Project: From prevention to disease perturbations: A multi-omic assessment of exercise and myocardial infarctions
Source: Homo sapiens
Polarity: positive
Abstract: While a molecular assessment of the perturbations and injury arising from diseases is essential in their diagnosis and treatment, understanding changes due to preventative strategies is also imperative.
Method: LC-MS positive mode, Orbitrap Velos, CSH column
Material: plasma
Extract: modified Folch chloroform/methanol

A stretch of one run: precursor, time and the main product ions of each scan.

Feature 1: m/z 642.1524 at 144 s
mz <- c(569.122, 583.138, 613.148, 614.157, 627.134, 642.152)
intensity <- c(1, 4, 4, 2, 1, 100)

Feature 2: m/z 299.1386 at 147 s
mz <- c(171.083, 199.014, 217.010, 227.238, 239.084, 241.058, 245.127, 253.292, 257.248, 263.163, 267.231, 271.257, 281.168, 282.190)
intensity <- c(16, 58, 22, 30, 41, 33, 11, 37, 16, 31, 18, 12, 100, 25)

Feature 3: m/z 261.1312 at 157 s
mz <- c(132.095, 137.053, 147.158, 171.029, 175.114, 179.099, 201.192, 205.062, 215.181, 217.990, 219.218, 229.187, 243.147, 244.133)
intensity <- c(10, 5, 5, 5, 6, 62, 22, 9, 8, 5, 9, 28, 100, 19)

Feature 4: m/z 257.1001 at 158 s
mz <- c(131.028, 159.046, 159.948, 175.086, 177.099, 183.094, 185.226, 186.972, 189.091, 201.197, 225.228, 228.905, 239.170, 240.229)
intensity <- c(9, 100, 4, 18, 5, 8, 4, 6, 6, 6, 9, 6, 34, 10)

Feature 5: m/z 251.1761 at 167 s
mz <- c(86.093, 117.024, 128.972, 130.040, 135.113, 175.103, 191.233, 193.096, 209.127, 223.201, 233.133)
intensity <- c(63, 22, 4, 100, 3, 19, 1, 4, 1, 2, 9)

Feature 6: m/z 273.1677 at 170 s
mz <- c(113.013, 128.973, 161.053, 171.928, 175.201, 186.116, 189.158, 201.104, 237.254, 244.154, 245.162, 254.087, 255.147, 256.077)
intensity <- c(9, 5, 6, 8, 4, 62, 5, 10, 9, 4, 100, 4, 33, 10)

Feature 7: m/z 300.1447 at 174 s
mz <- c(97.059, 199.033, 202.174, 225.857, 227.220, 228.263, 240.243, 241.219, 242.085, 270.143, 272.324, 281.290, 283.195, 283.878)
intensity <- c(2, 3, 3, 2, 15, 9, 2, 7, 4, 3, 2, 14, 100, 3)

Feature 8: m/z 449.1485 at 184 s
mz <- c(101.037, 103.118, 128.953, 136.109, 144.845, 147.117, 164.927, 260.992, 295.968, 328.833, 337.023, 393.086, 430.516, 449.142)
intensity <- c(1, 1, 6, 1, 1, 2, 2, 20, 1, 9, 53, 100, 1, 18)

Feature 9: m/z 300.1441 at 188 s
mz <- c(99.062, 187.178, 190.097, 201.987, 227.189, 240.288, 241.224, 244.239, 255.259, 257.163, 268.260, 272.152, 282.154, 283.205)
intensity <- c(13, 5, 5, 8, 14, 12, 50, 6, 9, 7, 6, 6, 55, 100)

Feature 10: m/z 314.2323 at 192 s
mz <- c(84.956, 153.141, 182.029, 225.138, 229.173, 239.278, 240.947, 242.202, 255.201, 257.306, 270.224, 296.266, 297.205, 314.234)
intensity <- c(23, 5, 2, 4, 3, 2, 11, 8, 100, 5, 2, 23, 6, 17)

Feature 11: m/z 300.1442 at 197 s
mz <- c(114.028, 158.171, 202.139, 203.154, 217.232, 228.191, 240.205, 241.055, 242.251, 254.261, 256.001, 263.114, 282.187, 283.147)
intensity <- c(11, 5, 4, 7, 4, 4, 12, 11, 4, 6, 4, 4, 62, 100)

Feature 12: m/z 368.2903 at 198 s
mz <- c(101.927, 128.953, 134.037, 164.929, 194.115, 197.856, 224.125, 228.902, 260.879, 266.880, 310.898, 311.268, 332.220, 360.204)
intensity <- c(7, 100, 6, 32, 16, 6, 9, 9, 28, 11, 7, 7, 9, 9)
